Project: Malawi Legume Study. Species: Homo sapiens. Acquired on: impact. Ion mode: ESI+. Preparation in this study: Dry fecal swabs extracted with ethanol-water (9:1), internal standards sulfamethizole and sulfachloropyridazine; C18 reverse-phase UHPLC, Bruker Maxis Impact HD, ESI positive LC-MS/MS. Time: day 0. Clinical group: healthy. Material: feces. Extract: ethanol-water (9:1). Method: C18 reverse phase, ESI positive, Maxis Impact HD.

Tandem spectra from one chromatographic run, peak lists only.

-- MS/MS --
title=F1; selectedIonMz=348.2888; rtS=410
mz;I
348.286;999
303.182;679
346.249;180
151.095;163
281.093;137
331.297;133
326.231;113
123.116;110
303.224;93
329.190;93
271.944;90
285.181;90
321.174;83
251.248;80

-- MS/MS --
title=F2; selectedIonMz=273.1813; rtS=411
mz;I
273.181;999
230.144;105
271.319;69
241.861;38
123.106;38
231.216;34
84.093;32
212.220;27
213.221;27
198.101;25
101.051;24
214.100;24
231.125;24
213.190;23

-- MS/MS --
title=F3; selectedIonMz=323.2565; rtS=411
mz;I
323.257;999
321.242;60
137.136;24
155.956;23
219.178;22
165.126;20
254.007;20
86.098;18
217.823;18
303.168;16
320.161;16
247.244;14
245.223;14
246.226;14

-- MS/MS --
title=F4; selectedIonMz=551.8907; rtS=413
mz;I
323.200;999
186.125;898
215.137;632
196.029;531
400.972;480
425.037;480
338.891;455
390.250;443
175.134;417
235.239;417
273.187;405
364.780;405
221.134;354
287.203;354

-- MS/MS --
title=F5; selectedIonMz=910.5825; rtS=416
mz;I
910.580;999
863.550;329
265.005;216
305.219;194
135.840;173
287.093;167
120.084;157
287.027;151
415.229;151
442.906;151
814.898;151
87.045;135
402.907;135
709.081;135

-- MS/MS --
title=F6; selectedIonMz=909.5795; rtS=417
mz;I
909.577;999
905.616;131
907.654;117
270.130;108
587.340;96
203.130;94
906.630;89
907.493;87
232.087;82
658.281;80
756.427;80
863.564;77
805.542;75
865.587;75

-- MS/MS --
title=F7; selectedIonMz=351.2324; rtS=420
mz;I
351.231;999
349.212;337
349.271;153
349.111;105
349.175;105
95.088;99
107.088;96
84.080;84
181.041;78
163.130;72
169.029;72
335.392;72
81.065;69
111.086;69

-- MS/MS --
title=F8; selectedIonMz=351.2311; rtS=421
mz;I
351.233;999
349.274;27
295.154;25
205.045;24
137.052;22
184.077;22
197.036;22
105.037;21
142.096;21
249.086;20
151.151;20
230.141;20
262.149;20
333.286;19

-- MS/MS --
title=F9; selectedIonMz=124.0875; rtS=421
mz;I
124.087;999
81.070;30

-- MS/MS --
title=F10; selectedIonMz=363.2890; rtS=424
mz;I
90.976;999
320.910;616
102.971;595
213.051;595
326.144;595
123.113;553
159.967;531
264.257;531
299.183;510
187.116;446
361.374;446
101.055;383
302.218;361

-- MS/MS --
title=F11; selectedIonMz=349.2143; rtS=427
mz;I
349.211;999
83.087;90
347.345;86
82.942;55
201.029;52
339.225;50
269.158;48
231.092;46
125.031;44
185.110;40
301.228;40
201.164;36
324.986;34
347.005;32

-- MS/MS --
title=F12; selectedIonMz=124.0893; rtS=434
mz;I
124.088;999
83.065;33
84.048;28

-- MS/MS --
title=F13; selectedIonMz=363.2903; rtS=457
mz;I
363.290;999
361.193;52
361.360;35
99.114;29
199.018;28
296.241;26
168.028;25
361.283;24
91.065;22
157.992;22
281.246;22
277.190;20
361.142;20
90.979;20

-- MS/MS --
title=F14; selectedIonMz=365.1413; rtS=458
mz;I
365.140;999
339.218;55
363.187;46
327.201;29
264.267;27
158.967;24
277.163;24
285.072;24
342.712;24
171.058;23
200.085;23
261.148;22
182.035;21
223.125;21

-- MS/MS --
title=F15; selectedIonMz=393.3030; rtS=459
mz;I
393.300;999
391.321;640
132.102;359
86.098;293
327.229;144
223.096;135
391.252;126
131.955;102
109.087;99
379.329;99
284.108;93
233.117;90
265.306;90
283.166;90

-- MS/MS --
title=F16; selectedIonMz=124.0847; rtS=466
mz;I
124.088;999
83.062;20
84.064;7
97.074;6

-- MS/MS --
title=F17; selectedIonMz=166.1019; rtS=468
mz;I
124.090;999
166.099;998
125.078;163
148.089;57
138.105;56
84.064;51
123.079;47
81.043;45
122.060;37
149.095;34

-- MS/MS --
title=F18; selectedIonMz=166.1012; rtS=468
mz;I
124.088;999
166.099;940
125.077;199
107.062;62
85.046;60
82.031;49
147.094;46
121.100;43
149.087;41
150.077;33

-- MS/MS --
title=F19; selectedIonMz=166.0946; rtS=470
mz;I
124.088;999
125.091;72
124.048;49
149.052;37
84.047;35

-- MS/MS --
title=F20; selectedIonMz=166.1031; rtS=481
mz;I
124.089;999
166.100;848
125.080;107
109.040;38
148.087;38
124.024;34
126.079;32
149.093;32
123.092;30

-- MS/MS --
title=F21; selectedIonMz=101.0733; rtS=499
mz;I
101.072;999
83.090;98
84.092;61
98.009;47

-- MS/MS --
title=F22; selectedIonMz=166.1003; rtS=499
mz;I
124.090;999
166.101;706
148.092;102
125.084;55
84.047;37
149.073;34
83.062;33

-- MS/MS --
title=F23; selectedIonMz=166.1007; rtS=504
mz;I
166.100;999
124.089;764
125.079;167
148.089;49
126.060;32
150.100;31
107.061;30
108.003;30
147.104;30
150.058;24

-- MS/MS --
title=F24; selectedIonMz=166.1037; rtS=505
mz;I
166.101;999
124.090;765
84.048;79
125.090;69
125.073;50
83.063;45
149.160;28
148.024;27
148.091;24

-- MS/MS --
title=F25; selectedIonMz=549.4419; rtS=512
mz;I
117.091;999
403.298;794
547.279;692
282.193;641
81.033;551
100.113;474
185.112;423
376.394;423
185.986;410
231.162;410
243.140;410
505.363;410
547.710;410
148.044;397

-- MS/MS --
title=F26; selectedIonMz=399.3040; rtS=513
mz;I
399.306;999
397.182;184
85.031;137
161.084;129
338.162;104
169.042;88
282.025;88
196.018;85
280.123;85
397.301;85
329.243;82
342.252;82
381.366;82
199.083;80

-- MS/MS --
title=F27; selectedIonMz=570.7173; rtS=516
mz;I
570.714;999
568.572;228
282.280;194
301.296;162
117.088;141
371.245;125
267.177;107
159.085;86
296.907;86
200.956;84
339.287;78
429.284;78
567.372;78
186.110;76

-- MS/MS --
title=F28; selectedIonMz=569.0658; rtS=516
mz;I
215.147;999
226.951;786
285.244;630
234.178;485
306.874;485
81.032;437
564.373;407
175.133;369
337.120;330
244.173;301
527.360;301
549.533;291
566.267;291
306.257;281

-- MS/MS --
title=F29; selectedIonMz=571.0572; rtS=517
mz;I
571.055;999
568.558;183
117.091;128
186.125;120
569.409;107
175.130;85
300.289;80
157.106;75
267.185;69
81.035;63
215.141;60
300.269;59
176.137;49
569.248;45

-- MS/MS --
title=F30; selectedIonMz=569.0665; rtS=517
mz;I
244.167;999
117.091;951
215.146;885
184.887;799
186.121;704
81.030;666
305.874;666
362.920;419
187.128;390
267.184;380
389.282;361
284.811;352
99.085;342
331.217;342

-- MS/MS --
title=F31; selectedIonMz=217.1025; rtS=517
mz;I
217.105;999
90.979;103
80.951;98
149.083;68
148.932;53
201.128;50
163.102;48

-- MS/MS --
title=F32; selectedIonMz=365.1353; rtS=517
mz;I
365.136;999
226.953;102
90.978;91
80.947;66
219.106;60
152.003;50
184.886;50
252.899;47
363.233;47
159.968;42
87.044;39
253.882;37
285.280;37
285.247;35

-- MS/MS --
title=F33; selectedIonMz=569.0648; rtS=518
mz;I
186.124;999
273.189;751
215.140;732
117.092;636
566.576;516
226.949;433
175.130;426
233.178;388
81.030;375
371.241;356
228.812;350
566.548;337
312.327;305
190.027;286

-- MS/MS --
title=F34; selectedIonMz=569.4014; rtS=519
mz;I
117.091;999
186.127;667
215.147;654
291.218;390
567.871;336
175.132;322
504.437;313
566.559;281
248.166;268
157.105;263
244.169;263
228.819;232
81.030;227
226.948;218

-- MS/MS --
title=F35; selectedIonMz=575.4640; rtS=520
mz;I
575.467;999
504.438;165
573.504;159
505.448;123
571.728;105
573.361;91
295.221;88
572.069;78
569.349;66
293.210;63
482.916;63
505.482;62
282.287;54
117.095;52

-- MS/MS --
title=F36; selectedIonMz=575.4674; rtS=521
mz;I
575.464;999
504.445;865
321.250;208
505.444;195
573.356;111
572.389;90
295.229;82
573.309;79
573.484;71
322.243;70
184.891;67
296.240;58
334.026;56
169.043;53

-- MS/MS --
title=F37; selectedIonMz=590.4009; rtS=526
mz;I
587.547;999
590.399;808
588.554;662
588.388;128
247.824;96
303.218;88
117.088;75
244.168;71
588.468;64
99.080;58
587.432;52
82.946;51
248.173;51
543.021;50

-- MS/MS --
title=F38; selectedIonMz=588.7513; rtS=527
mz;I
117.091;999
81.032;774
273.186;767
186.123;713
429.285;488
87.049;418
282.709;380
371.244;364
293.070;341
585.483;341
226.949;318
322.825;318
233.174;310
248.165;302

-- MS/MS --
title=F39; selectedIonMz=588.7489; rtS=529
mz;I
117.091;999
186.123;971
81.030;862
244.151;513
175.134;506
184.891;451
248.167;424
99.079;349
313.203;335
300.141;322
215.142;308
82.946;301
585.474;294
344.177;280

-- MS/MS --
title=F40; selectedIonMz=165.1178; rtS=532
mz;I
124.088;999
148.088;130
125.075;124
83.062;100
123.087;60
84.047;59
107.060;57
125.118;52
138.084;41
124.052;33
81.041;32

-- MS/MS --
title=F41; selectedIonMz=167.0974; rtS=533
mz;I
124.087;999
125.086;169
82.026;60
83.061;52
141.070;47
109.067;44
148.085;39
85.036;37
123.080;36
151.092;34
109.003;33
127.074;33
84.045;32
149.079;32

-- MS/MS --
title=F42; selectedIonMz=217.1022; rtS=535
mz;I
217.104;999
90.975;101
82.944;79
148.987;60
187.097;60
80.949;56
160.078;56
118.054;54
134.074;54
215.130;52
147.991;48
180.136;42
202.098;38
200.142;34

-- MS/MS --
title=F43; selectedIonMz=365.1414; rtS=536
mz;I
365.138;999
184.887;105
363.167;94
90.976;84
226.959;75
252.873;68
158.965;62
161.132;62
193.080;55
175.141;51
237.107;51
290.183;51
83.085;50
227.954;50

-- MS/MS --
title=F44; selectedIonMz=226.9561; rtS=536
mz;I
90.977;999
158.964;238
181.099;102
148.087;91
199.095;71
167.847;68
202.999;68
225.085;68
131.056;65
91.978;54
161.962;54
179.977;51

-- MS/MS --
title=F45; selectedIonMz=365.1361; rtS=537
mz;I
365.137;999
226.952;124
184.887;92
90.976;81
161.129;78
95.083;57
209.119;57
347.314;49
159.120;42
163.156;42
147.113;40
169.085;39
171.118;39
177.060;38

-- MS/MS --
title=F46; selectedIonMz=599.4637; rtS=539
mz;I
599.461;999
318.212;233
317.212;187
175.134;185
117.090;174
226.948;146
265.192;116
186.131;94
345.237;94
312.327;92
317.186;90
360.244;84
597.353;84
581.425;80

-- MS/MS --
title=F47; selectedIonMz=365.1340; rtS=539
mz;I
365.136;999
158.963;147
226.950;98
184.889;96
90.974;93
163.145;87
80.946;48
159.987;47
363.216;47
82.044;44
243.127;44
145.106;42
324.975;42
79.052;41

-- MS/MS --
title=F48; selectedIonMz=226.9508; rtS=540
mz;I
90.976;999
158.965;484
184.989;151
199.989;93
159.971;84
101.058;81
188.086;78
160.970;64
189.082;64
170.029;61
80.948;58
202.971;58
91.982;52
124.080;52

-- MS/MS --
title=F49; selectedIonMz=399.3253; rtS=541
mz;I
284.816;999
184.897;554
336.110;434
339.177;423
147.016;413
397.202;358
345.421;326
352.798;326
129.104;315
287.140;304
388.001;304
311.289;293
80.948;282
231.111;261

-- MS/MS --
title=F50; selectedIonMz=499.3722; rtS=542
mz;I
499.373;999
299.194;353
184.891;121
226.954;111
497.281;106
245.149;84
90.966;68
457.286;67
158.961;60
185.868;52
159.114;51
255.124;49
496.283;49
91.979;48

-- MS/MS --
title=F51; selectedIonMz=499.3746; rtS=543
mz;I
499.376;999
245.148;291
226.952;281
299.192;200
480.480;160
299.164;135
184.891;131
217.118;123
327.223;104
496.334;85
337.101;83
497.332;73
309.841;62
401.833;58

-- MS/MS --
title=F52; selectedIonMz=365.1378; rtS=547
mz;I
365.137;999
90.977;225
158.964;149
226.951;99
184.893;72
226.922;56
252.876;56
347.177;53
163.070;52
213.019;49
175.969;47
137.056;44
181.082;41
87.977;38

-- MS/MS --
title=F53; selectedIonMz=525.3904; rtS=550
mz;I
525.391;999
325.211;566
245.149;256
522.595;167
326.212;115
523.255;71
184.894;66
194.081;66
504.483;61
226.953;59
465.247;59
487.283;59
378.921;56
141.096;52

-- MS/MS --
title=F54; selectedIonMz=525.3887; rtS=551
mz;I
525.392;999
325.211;274
245.146;189
326.222;106
226.952;47
279.128;46
246.146;45
101.060;30
523.245;29
99.081;27
425.266;27
190.905;27
336.723;27
341.234;27

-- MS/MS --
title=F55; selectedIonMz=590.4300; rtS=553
mz;I
587.548;999
588.552;632
532.475;623
533.467;347
80.947;345
82.947;179
525.383;141
216.927;97
587.431;91
264.264;86
239.026;84
388.869;84
588.388;84
359.221;82

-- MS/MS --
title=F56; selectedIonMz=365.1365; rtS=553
mz;I
365.138;999
90.977;323
158.964;217
251.979;110
226.952;80
363.254;74
221.071;67
151.966;65
195.974;63
363.169;61
82.942;59
184.891;59
228.956;49
255.160;49

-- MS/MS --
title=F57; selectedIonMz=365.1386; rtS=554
mz;I
365.136;999
226.959;176
184.886;122
158.961;95
227.958;66
330.183;59
363.216;59
189.053;54
237.076;51
119.060;47
316.988;47
206.107;44
305.147;44
217.071;42

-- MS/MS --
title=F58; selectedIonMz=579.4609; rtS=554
mz;I
579.458;999
87.042;215
195.977;177
577.425;152
576.507;134
576.354;129
216.922;121
513.394;111
484.869;101
577.301;101
394.912;99
406.279;99
441.253;96
486.861;94

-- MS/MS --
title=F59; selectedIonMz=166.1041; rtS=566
mz;I
124.088;999
125.071;95
148.084;74
84.046;32

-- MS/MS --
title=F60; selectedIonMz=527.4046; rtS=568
mz;I
527.404;999
327.229;514
245.148;196
250.251;172
246.157;134
328.230;64
525.320;61
295.149;60
101.070;57
236.237;46
506.490;45
268.267;43
338.115;43
524.832;42

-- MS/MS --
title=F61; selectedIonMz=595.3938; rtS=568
mz;I
527.407;999
245.150;466
327.227;455
592.522;440
593.538;315
595.394;247
528.412;221
328.229;169
246.148;127
592.433;112
593.282;107
263.957;104
529.414;101
252.881;99

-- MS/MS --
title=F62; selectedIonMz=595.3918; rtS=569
mz;I
527.406;999
327.227;733
592.527;504
528.408;359
593.533;253
245.150;244
595.395;182
529.434;84
592.457;69
328.231;68
593.457;67
281.138;64
529.395;61
139.080;59

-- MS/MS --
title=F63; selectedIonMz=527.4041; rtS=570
mz;I
527.404;999
327.226;596
245.146;229
328.230;107
506.501;78
250.251;74
265.271;43
507.500;41
251.255;41
264.267;35
246.147;34
329.239;29
327.139;26
111.126;23

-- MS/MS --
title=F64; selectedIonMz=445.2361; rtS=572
mz;I
445.239;999
443.333;642
399.246;150
443.209;90
389.170;80
179.069;78
375.063;65
315.106;63
195.969;62
280.978;62
139.072;58
159.024;58
252.076;58
297.122;58

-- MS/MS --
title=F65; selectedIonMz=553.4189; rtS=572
mz;I
550.626;999
551.631;583
553.425;526
298.347;211
203.122;174
271.168;171
299.190;157
264.271;131
327.230;120
229.144;108
388.853;108
87.043;105
305.150;100
431.257;94

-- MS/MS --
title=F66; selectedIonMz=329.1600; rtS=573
mz;I
329.159;999
207.124;251
137.056;137
158.966;96
253.104;91
255.117;91
284.132;85
288.924;85
327.193;80
162.995;72
90.972;70
139.076;67
181.048;67
148.991;65

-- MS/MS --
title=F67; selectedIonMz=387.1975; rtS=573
mz;I
387.201;999
385.283;371
385.256;313
341.195;129
385.211;99
338.857;75
219.060;71
169.035;69
327.094;67
342.203;61
251.125;59
183.059;57
242.989;54
255.118;52

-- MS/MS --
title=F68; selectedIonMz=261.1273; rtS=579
mz;I
261.129;999
90.976;290
126.026;156
203.151;76
161.093;54
203.034;54
179.102;52
115.055;50
145.999;50
148.015;48
215.994;40
177.088;38

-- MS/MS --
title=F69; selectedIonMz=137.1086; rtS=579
mz;I
137.106;999
96.057;85
95.058;73
123.080;73
120.080;70
109.078;54

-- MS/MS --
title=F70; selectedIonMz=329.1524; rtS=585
mz;I
329.154;999
158.968;173
165.113;160
207.122;114
327.171;90
95.051;81
123.079;72
90.975;63
186.093;59
327.129;59
283.150;57
286.172;55
298.750;55
122.979;52

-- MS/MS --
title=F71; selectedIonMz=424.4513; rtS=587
mz;I
424.453;999
147.016;195
223.101;114
180.989;105
181.057;105
383.185;105
309.167;96
159.047;90
237.119;87
288.122;84
335.188;84
85.028;78
104.011;75
285.306;75

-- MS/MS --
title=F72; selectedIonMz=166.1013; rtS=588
mz;I
166.098;999
124.087;832
148.087;106
125.087;55
85.023;31

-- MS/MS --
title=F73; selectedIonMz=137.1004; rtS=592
mz;I
98.062;999
119.059;708

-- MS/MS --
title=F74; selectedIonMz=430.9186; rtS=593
mz;I
226.951;999
429.285;505
158.969;256
90.978;223
428.310;149
415.251;134
159.003;107
429.244;107
229.062;98
101.067;95
191.014;89
361.136;89
428.052;86
344.987;80

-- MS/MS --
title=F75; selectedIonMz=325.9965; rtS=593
mz;I
90.977;999
158.965;398
195.975;96
306.180;94
283.181;81
137.060;76
147.121;76
208.922;76
264.011;71
148.007;68
190.054;66
185.990;63
205.127;63
266.143;63

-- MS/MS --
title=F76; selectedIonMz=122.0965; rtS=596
mz;I
122.096;999
82.070;87

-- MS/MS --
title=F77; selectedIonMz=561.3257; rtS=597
mz;I
561.326;999
559.519;662
559.374;539
559.321;101
515.316;100
559.456;79
282.277;77
90.977;71
161.104;67
264.264;65
501.330;54
516.314;53
226.964;51
299.288;50

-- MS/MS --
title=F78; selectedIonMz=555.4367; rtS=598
mz;I
555.435;999
327.232;284
553.351;231
553.850;143
328.229;127
553.303;107
273.183;93
553.260;81
87.046;69
513.010;56
265.281;55
534.543;49
327.181;48
552.615;47

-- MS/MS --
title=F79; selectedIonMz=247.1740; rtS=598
mz;I
124.087;999
125.089;146
148.085;79
206.141;79
142.080;47
117.981;44
165.109;44
136.108;41
205.157;41
223.000;38
188.089;33
207.110;33
230.114;33
80.946;31

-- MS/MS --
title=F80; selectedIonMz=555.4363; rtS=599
mz;I
555.437;999
327.227;520
273.179;346
553.351;225
328.233;127
553.306;102
553.851;65
552.638;53
264.270;50
535.508;46
299.201;44
89.061;38
534.530;35
278.293;31

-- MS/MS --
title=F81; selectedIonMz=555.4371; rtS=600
mz;I
555.436;999
327.229;383
273.181;155
553.350;70
328.235;37
553.861;33
226.952;27
301.215;25
274.183;25
87.043;19
328.190;16
535.532;15
553.276;14
256.243;13

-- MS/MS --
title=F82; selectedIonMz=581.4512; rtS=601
mz;I
581.454;999
327.226;689
299.197;383
328.226;183
300.198;72
351.177;64
578.329;43
195.974;42
263.956;40
259.005;39
535.288;32
579.323;32
137.060;30
236.236;30

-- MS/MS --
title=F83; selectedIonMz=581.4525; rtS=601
mz;I
581.453;999
299.196;280
327.230;265
300.199;104
328.233;50
87.045;34
579.289;24
349.201;18
561.362;17
578.331;17
393.217;16
355.181;15
564.438;15
535.055;15

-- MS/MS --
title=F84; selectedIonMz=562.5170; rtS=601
mz;I
559.474;999
562.516;906
560.472;648
559.386;237
560.381;98
559.867;73
560.334;44
305.238;42
457.275;34
560.266;34
166.862;32
310.312;31
490.966;31
347.114;30

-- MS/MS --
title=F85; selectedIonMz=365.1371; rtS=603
mz;I
365.136;999
90.977;143
158.964;103
363.177;74
363.203;60
277.191;43
136.087;42
252.779;40
310.161;35
99.080;34
137.054;33
231.072;33
307.237;33
82.946;29

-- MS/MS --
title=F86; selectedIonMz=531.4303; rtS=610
mz;I
226.949;999
235.966;530
90.975;415
529.375;360
317.874;346
263.961;306
493.003;292
529.432;265
528.274;245
151.009;238
194.001;238
319.120;217
325.139;217
427.415;217

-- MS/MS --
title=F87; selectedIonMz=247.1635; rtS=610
mz;I
124.086;999
247.163;169
165.115;121
206.142;91
149.090;54
148.085;52
190.089;48
84.064;40
166.107;40
145.935;36
151.102;34
80.948;31

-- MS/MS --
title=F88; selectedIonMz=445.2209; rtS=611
mz;I
443.334;999
443.223;373
90.978;257
263.963;210
255.067;202
387.446;172
90.063;159
255.000;159
95.090;154
309.139;154
233.020;146
157.027;137
195.975;133
237.151;124

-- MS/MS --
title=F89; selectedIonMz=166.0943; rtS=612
mz;I
124.087;999
166.098;920
125.082;136
148.080;31

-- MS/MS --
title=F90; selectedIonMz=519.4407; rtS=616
mz;I
519.440;999
517.329;265
516.348;182
226.950;88
517.225;83
123.039;82
385.187;69
279.059;64
158.974;59
405.133;57
453.209;57
260.956;55
365.133;55
448.356;54

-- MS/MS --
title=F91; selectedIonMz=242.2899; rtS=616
mz;I
242.286;999
195.981;158
85.103;85
90.977;73
189.115;67
217.137;61
124.084;52
106.955;50
125.976;50
198.076;50
164.212;48
161.111;44
213.981;40
173.959;38
